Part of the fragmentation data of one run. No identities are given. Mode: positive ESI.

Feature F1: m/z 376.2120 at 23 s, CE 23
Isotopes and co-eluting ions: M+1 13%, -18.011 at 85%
Peak m/z	Abundance
66.9683	74.6
95.0259	79.3
131.1073	100.0
141.0354	93.0
155.2011	79.6
229.8792	89.9
332.1860	86.2

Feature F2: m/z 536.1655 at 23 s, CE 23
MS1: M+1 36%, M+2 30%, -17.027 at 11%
Peak m/z	Abundance
57.9991	39.2
74.8953	45.3
80.9224	38.5
149.0446	33.8
178.8138	33.6
187.0788	33.6
272.1446	33.4
281.0509	62.7
299.0619	100.0
415.0368	60.4
503.1090	49.9

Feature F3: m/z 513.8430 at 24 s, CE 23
Peak m/z	Abundance
80.9555	88.3
154.0146	100.0
377.6859	96.1
450.4794	95.8
454.0540	92.4

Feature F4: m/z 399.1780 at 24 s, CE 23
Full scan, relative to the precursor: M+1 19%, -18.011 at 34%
Peak m/z	Abundance
68.8881	2.4
76.8729	2.1
130.9175	2.2
399.1777	100.0

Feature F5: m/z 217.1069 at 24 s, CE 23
Peak m/z	Abundance
84.9731	25.0
123.1412	33.6
127.9537	27.3
187.8237	33.5
202.0889	58.6
217.1066	100.0

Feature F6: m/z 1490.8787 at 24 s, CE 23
Peak m/z	Abundance
346.7456	90.2
359.7421	84.8
595.2036	83.3
848.5778	88.9
861.2822	86.8
1140.6731	100.0

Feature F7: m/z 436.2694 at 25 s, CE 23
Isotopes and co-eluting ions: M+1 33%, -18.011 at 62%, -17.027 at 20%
Peak m/z	Abundance
56.9567	93.9
115.1292	100.0
154.8374	85.4
277.9185	94.4

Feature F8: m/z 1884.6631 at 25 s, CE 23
Peak m/z	Abundance
151.4261	61.0
163.8082	53.8
165.9123	51.6
178.7193	56.8
193.9093	53.9
202.0657	69.5
202.0888	100.0
225.4190	50.2
227.3804	52.1
294.8376	66.5
683.8118	60.9
975.2131	49.7
1179.5247	51.7
1732.2405	63.2

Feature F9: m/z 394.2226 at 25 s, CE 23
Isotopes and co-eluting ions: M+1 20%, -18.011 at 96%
Peak m/z	Abundance
69.9077	77.2
81.9337	82.3
117.1251	98.1
191.8840	100.0
220.0654	90.6
325.7060	83.1
353.8680	95.5

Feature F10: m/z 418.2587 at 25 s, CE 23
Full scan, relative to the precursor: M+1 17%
Peak m/z	Abundance
70.0367	48.1
85.0530	52.4
134.8506	53.0
202.0890	100.0
222.1354	56.5
231.0831	46.1
350.8937	62.0
382.0753	76.4
387.7609	51.2

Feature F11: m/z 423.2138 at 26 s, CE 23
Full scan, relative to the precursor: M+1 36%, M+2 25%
Peak m/z	Abundance
80.9579	8.4
106.0345	7.2
119.0675	8.6
134.9476	7.7
164.0464	8.4
237.2041	9.1
423.2134	100.0

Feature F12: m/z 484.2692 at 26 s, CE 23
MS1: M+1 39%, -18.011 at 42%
Peak m/z	Abundance
88.9787	40.4
108.8811	40.7
218.2478	38.5
294.8856	43.4
311.8641	47.4
484.2752	100.0

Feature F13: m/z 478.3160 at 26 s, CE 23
Peak m/z	Abundance
51.8769	96.0
54.4209	86.5
76.1337	89.6
85.4541	97.1
97.3316	88.6
117.7944	96.7
307.6652	86.2
435.7225	100.0

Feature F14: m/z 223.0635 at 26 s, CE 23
Peak m/z	Abundance
56.8204	12.6
65.2217	14.7
97.1712	13.7
104.5215	13.1
141.9305	15.2
149.4639	13.5
151.7554	16.7
223.0634	100.0

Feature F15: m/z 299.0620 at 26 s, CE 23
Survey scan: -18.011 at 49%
Peak m/z	Abundance
104.1301	68.6
126.1269	71.5
156.1947	72.0
216.0788	74.2
299.0619	100.0

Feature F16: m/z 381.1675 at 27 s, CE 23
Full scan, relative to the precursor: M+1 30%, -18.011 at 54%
Peak m/z	Abundance
55.6004	5.6
59.5202	4.7
62.2002	4.9
64.5178	4.3
64.8050	4.9
71.3384	5.2
81.5654	5.7
181.5381	5.1
206.8298	6.4
296.5716	5.4
317.8403	5.8
381.1670	100.0

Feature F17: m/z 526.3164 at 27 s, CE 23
Peak m/z	Abundance
69.0924	58.2
87.0213	61.1
151.1812	53.1
198.8309	64.6
202.0657	100.0
304.1445	58.3
358.9742	68.0
465.9837	55.7

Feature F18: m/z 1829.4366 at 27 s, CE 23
Peak m/z	Abundance
153.1724	81.1
186.4302	100.0
218.2001	88.8
659.2437	96.5
787.0185	98.0

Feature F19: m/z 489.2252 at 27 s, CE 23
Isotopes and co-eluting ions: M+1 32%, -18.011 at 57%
Peak m/z	Abundance
61.9031	7.2
219.7476	7.1
236.2275	7.3
396.8263	7.5
400.9836	8.1
418.9961	7.1
448.2658	7.1
489.2245	100.0

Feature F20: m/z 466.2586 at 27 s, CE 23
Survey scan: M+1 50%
Peak m/z	Abundance
51.7282	68.2
65.1271	68.9
70.3200	64.5
78.5629	69.7
98.8349	66.5
138.6795	65.4
144.6992	58.7
163.4573	68.1
200.4571	61.7
211.5666	66.9
253.4002	74.9
285.6644	62.1
329.6163	100.0
393.2293	65.5
434.5292	79.9

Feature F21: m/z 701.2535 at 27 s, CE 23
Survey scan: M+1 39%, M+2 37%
Peak m/z	Abundance
80.9477	100.0
84.9834	89.6
89.0634	91.1
104.9205	93.8
156.8729	91.4
215.2229	90.3
263.8384	83.1
281.8447	90.5
283.7153	77.2
334.4009	96.2
352.2300	89.1
438.0908	83.2
450.4622	85.5
486.9782	99.4

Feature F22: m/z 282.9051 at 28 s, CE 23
Peak m/z	Abundance
52.3175	77.5
53.8821	78.3
62.2134	89.9
69.1832	87.7
71.1429	91.4
75.2671	96.7
77.3935	94.5
79.7671	96.5
128.0674	90.6
134.4132	86.1
224.9629	100.0
233.6735	92.5

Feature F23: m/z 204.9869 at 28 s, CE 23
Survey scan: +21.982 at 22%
Peak m/z	Abundance
88.9456	7.4
88.9781	21.9
175.0063	8.5
204.9869	100.0

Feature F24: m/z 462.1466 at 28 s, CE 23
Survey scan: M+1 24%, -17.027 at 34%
Peak m/z	Abundance
56.9040	82.5
65.9613	100.0
117.9091	88.7
130.1423	76.6
164.9965	86.1
172.0150	81.0
300.2601	93.5
313.3614	81.2

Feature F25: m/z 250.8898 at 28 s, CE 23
Peak m/z	Abundance
135.0805	100.0
221.8339	62.6

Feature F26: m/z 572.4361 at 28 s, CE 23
Peak m/z	Abundance
62.9417	82.2
125.0538	100.0
231.1547	83.3
488.1905	83.4
536.1293	91.8

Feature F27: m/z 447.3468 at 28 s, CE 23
Peak m/z	Abundance
58.0381	74.9
96.0467	71.7
175.0136	86.7
330.8739	81.8
399.1023	100.0

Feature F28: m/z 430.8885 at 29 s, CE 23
Peak m/z	Abundance
119.9640	39.9
150.0660	38.1
188.8316	46.0
361.0253	100.0

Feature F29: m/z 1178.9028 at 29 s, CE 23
Peak m/z	Abundance
203.1421	70.5
368.9898	78.3
490.5890	76.7
695.8998	85.9
929.8668	100.0

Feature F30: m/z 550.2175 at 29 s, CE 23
Peak m/z	Abundance
66.0201	93.4
97.9775	97.3
212.1202	96.6
225.2612	100.0

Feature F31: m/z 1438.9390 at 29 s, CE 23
Peak m/z	Abundance
155.9384	76.9
162.8261	82.2
198.8147	74.2
202.0888	96.3
382.3989	74.2
529.3094	80.0
578.5023	100.0
856.7906	69.5
1281.9292	80.1

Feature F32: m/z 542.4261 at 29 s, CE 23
Peak m/z	Abundance
124.8366	69.7
211.1929	100.0
379.9735	65.8
459.4756	70.9
499.4874	92.5

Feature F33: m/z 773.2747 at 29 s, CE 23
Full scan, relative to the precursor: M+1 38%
Peak m/z	Abundance
173.0696	96.9
391.7445	87.2
477.4157	100.0
499.9120	87.0
518.3288	83.5
533.2372	78.6

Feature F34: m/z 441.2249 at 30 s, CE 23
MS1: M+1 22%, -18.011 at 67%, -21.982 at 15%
Peak m/z	Abundance
63.9455	4.5
79.9046	4.1
89.1074	4.1
297.8531	4.3
366.0812	4.8
374.9202	5.6
376.8264	4.6
423.3867	4.0
441.2248	100.0

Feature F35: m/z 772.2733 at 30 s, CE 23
Peak m/z	Abundance
81.0889	85.8
142.8973	100.0
168.0034	77.8
252.2929	75.9
426.4391	85.8
497.4839	84.1

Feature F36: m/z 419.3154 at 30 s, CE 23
Peak m/z	Abundance
88.9777	81.3
196.0257	89.3
197.0912	91.8
221.1461	91.5
274.0515	89.2
276.2937	84.4
324.1490	87.3
349.8995	92.2
376.9796	100.0

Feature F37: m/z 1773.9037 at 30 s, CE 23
Peak m/z	Abundance
154.0125	55.8
202.0889	100.0
415.0098	49.4
473.2973	59.2
693.2175	52.2
865.5444	54.2
1209.0281	59.1
1328.7209	61.1
1396.9968	55.1

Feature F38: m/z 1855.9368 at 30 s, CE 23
Peak m/z	Abundance
151.6342	74.0
186.5484	83.9
202.0663	82.0
411.0765	100.0
413.8951	80.2
475.6864	81.2
909.8122	91.5
1092.6864	86.1

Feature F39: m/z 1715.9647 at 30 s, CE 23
Peak m/z	Abundance
187.5419	53.3
197.6814	57.7
202.0887	100.0
211.1841	58.5
248.6890	63.7
329.3142	59.3
363.9528	58.0
376.7177	59.5
776.1278	59.4
1139.9774	67.4

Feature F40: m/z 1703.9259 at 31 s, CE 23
Peak m/z	Abundance
202.0888	100.0
243.0882	60.3
248.3919	70.9
293.5237	62.5
595.2724	57.3
729.2717	64.3
1135.6754	60.0
1149.9333	57.1
1615.0164	72.9

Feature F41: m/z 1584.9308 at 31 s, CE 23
Peak m/z	Abundance
168.7612	51.4
193.8926	46.9
196.6821	50.8
202.0889	100.0
316.9556	54.5
871.4553	53.5
930.2457	70.8
977.4568	57.6
1460.3914	58.7

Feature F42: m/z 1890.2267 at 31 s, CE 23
Peak m/z	Abundance
151.5445	72.1
178.2038	77.2
244.0715	70.1
260.0608	72.3
260.3407	70.1
273.8610	65.1
275.5223	84.2
333.0596	71.6
393.9839	69.7
413.9688	75.6
476.8334	72.8
746.8507	80.1
1268.9987	74.2
1701.9958	79.2
1732.2100	100.0

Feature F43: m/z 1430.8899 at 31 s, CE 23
Peak m/z	Abundance
170.8826	48.2
202.0658	100.0
639.0841	52.9
896.5464	53.9
1051.1284	58.6
1376.5636	51.1

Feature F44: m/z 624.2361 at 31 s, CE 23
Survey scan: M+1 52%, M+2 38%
Peak m/z	Abundance
67.9762	77.1
76.0840	100.0
100.0368	76.5
208.7569	78.7
229.8929	85.3
405.9626	79.4
512.7986	83.4

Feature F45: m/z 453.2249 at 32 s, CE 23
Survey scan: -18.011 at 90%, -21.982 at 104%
Peak m/z	Abundance
65.9038	27.4
97.8545	25.0
205.0025	22.0
317.1619	25.5
332.1353	25.7
355.8689	27.8
384.3823	21.7
453.2246	100.0

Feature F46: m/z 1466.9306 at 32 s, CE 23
Peak m/z	Abundance
171.1251	100.0
282.9481	81.3
465.1673	93.4
488.6597	98.1
1205.8882	92.8

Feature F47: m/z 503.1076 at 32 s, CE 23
Peak m/z	Abundance
54.0714	26.4
134.1014	26.1
136.0754	27.5
152.9630	28.8
167.0560	43.2
281.0515	46.2
289.8237	31.8
299.0616	100.0
326.2650	28.3
415.0371	69.0
452.9507	31.8

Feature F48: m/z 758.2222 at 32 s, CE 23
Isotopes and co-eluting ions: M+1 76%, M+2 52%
Peak m/z	Abundance
129.1662	5.4
136.1333	5.2
149.0457	7.1
167.0552	9.3
203.0854	27.4
221.0844	16.0
225.0431	8.3
239.0942	22.9
257.1091	5.6
281.0506	32.5
295.1032	7.7
299.0617	100.0
341.0185	6.2
355.0695	39.0
359.0284	39.6
415.0363	40.6
429.0888	68.3
503.1076	56.9

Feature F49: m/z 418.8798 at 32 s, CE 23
Peak m/z	Abundance
106.9011	76.5
116.1055	90.7
130.0860	80.7
134.9314	100.0
159.8392	90.3
358.3124	89.9

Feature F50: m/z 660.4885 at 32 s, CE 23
Peak m/z	Abundance
76.0577	84.9
96.8559	65.5
99.0317	69.9
155.0571	73.7
191.8615	71.7
213.2272	77.7
270.2046	77.3
380.0366	86.8
436.9526	66.0
533.7706	81.3
548.6295	100.0
573.5467	77.4

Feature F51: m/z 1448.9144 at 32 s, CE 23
Peak m/z	Abundance
157.0372	94.7
190.9609	92.4
325.0409	96.5
374.1443	100.0
655.9147	98.1
988.3104	97.9

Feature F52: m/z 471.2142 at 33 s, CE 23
Peak m/z	Abundance
59.0266	20.9
108.0097	22.6
157.9711	23.5
260.0046	25.3
359.9585	22.4
445.9623	22.4
459.7401	22.2
471.2139	100.0

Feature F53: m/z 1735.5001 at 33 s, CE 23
Peak m/z	Abundance
151.0538	84.8
155.7431	93.2
340.6562	93.1
393.9181	93.6
534.5682	88.3
756.0493	98.0
1028.6168	98.6
1180.0646	100.0

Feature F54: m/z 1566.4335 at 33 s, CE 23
Peak m/z	Abundance
312.5743	100.0
490.0415	85.9
631.7432	81.1
975.9039	100.0
1410.7520	96.2

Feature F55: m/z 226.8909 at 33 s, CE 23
Peak m/z	Abundance
54.6647	100.0
60.0755	77.5
81.3840	83.9
134.4302	77.4
151.5635	83.6
156.2802	78.0
169.3135	92.0

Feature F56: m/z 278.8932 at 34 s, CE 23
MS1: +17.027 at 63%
Peak m/z	Abundance
133.1409	81.3
138.1418	83.8
186.1575	100.0
194.1214	95.8
200.8205	98.8

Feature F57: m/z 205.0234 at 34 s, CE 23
Peak m/z	Abundance
87.0144	9.1
142.8229	9.6
205.0231	100.0

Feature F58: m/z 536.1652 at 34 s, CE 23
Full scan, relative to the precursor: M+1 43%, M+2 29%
Peak m/z	Abundance
65.0405	23.6
88.9780	25.6
94.9215	18.8
95.0733	23.7
185.1039	20.1
281.0512	42.6
299.0613	100.0
385.2656	21.1
415.0381	48.2
503.1082	34.3

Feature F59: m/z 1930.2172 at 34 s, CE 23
Peak m/z	Abundance
171.2872	72.9
208.8062	77.1
343.7725	75.1
689.7016	77.1
717.6864	80.4
717.7685	100.0
1584.0127	81.1

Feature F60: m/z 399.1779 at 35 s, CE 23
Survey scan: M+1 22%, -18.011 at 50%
Peak m/z	Abundance
178.2241	2.4
230.8234	2.6
291.0166	2.9
399.1778	100.0

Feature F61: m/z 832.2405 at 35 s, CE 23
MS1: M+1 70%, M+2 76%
Peak m/z	Abundance
203.0007	8.8
213.7953	8.0
221.0847	10.8
239.0944	18.4
250.0372	7.9
281.0520	11.2
299.0617	31.6
355.0695	100.0
357.9263	7.4
386.6684	7.5
415.0369	14.4
429.0882	24.2
436.4116	7.7
459.2393	8.0
503.1090	9.3
778.3380	8.3

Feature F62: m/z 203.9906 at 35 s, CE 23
Peak m/z	Abundance
78.9234	18.1
183.0512	16.9
203.9912	100.0

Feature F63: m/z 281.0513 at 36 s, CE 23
Peak m/z	Abundance
178.8815	66.5
186.8043	75.1
186.9582	91.5
281.0512	100.0

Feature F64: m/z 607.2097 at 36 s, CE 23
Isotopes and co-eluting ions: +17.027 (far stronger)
Peak m/z	Abundance
77.8836	96.5
90.8894	96.9
116.0616	100.0
118.8867	97.7
270.8357	93.4

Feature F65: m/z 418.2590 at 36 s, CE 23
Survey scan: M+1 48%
Peak m/z	Abundance
59.0124	77.1
68.0687	86.7
69.0672	71.2
87.0817	68.7
171.1184	100.0
205.2071	77.4
239.8199	74.7

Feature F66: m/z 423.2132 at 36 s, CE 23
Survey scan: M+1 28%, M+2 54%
Peak m/z	Abundance
52.0272	8.3
348.1667	7.6
385.3987	9.1
423.2137	100.0

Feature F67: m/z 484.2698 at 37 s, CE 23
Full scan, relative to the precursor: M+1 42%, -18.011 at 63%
Peak m/z	Abundance
81.9450	34.3
82.0649	33.2
88.9025	35.2
139.1404	36.3
398.4533	40.5
466.3503	39.8
484.2748	100.0

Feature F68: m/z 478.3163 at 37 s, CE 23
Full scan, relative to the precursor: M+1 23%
Peak m/z	Abundance
83.1124	95.1
84.5237	83.9
85.6660	92.3
88.2375	92.4
189.5863	86.9
315.4675	100.0

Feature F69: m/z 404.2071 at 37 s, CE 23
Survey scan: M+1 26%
Peak m/z	Abundance
52.0624	76.4
83.0101	93.8
84.1024	79.2
134.9557	79.4
168.0105	80.2
309.8540	80.5
350.8893	100.0
369.8175	84.4

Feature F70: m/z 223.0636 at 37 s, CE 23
Peak m/z	Abundance
49.9170	14.9
53.9056	14.7
59.9982	15.1
223.0639	100.0

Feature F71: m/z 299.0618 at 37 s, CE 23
Peak m/z	Abundance
50.7780	89.3
91.3736	87.9
106.2379	89.8
144.2727	85.2
164.7181	93.5
182.5924	81.2
222.0666	100.0

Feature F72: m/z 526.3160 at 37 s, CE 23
Peak m/z	Abundance
65.0570	88.1
230.1834	91.2
245.7328	91.6
247.2998	83.5
259.8973	89.0
362.6855	100.0
390.9633	90.4
395.4756	96.0
501.0669	94.0

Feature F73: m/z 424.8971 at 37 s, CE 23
Peak m/z	Abundance
124.8435	100.0

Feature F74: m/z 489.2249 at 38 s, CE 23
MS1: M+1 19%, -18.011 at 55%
Peak m/z	Abundance
67.0497	6.6
67.9295	6.0
94.8809	6.6
136.8253	7.0
180.9812	6.6
269.8723	6.7
289.9200	6.8
321.0207	8.3
489.2246	100.0

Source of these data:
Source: Homo sapiens
Mass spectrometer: Thermo Orbitrap Exploris 240
Material: cultured fibroblast cells
Strain: HFF-hTERT fibroblasts
Time: 48 hours post infection
Treatment: HCMV infection (TB40/E-GFP)
Sample: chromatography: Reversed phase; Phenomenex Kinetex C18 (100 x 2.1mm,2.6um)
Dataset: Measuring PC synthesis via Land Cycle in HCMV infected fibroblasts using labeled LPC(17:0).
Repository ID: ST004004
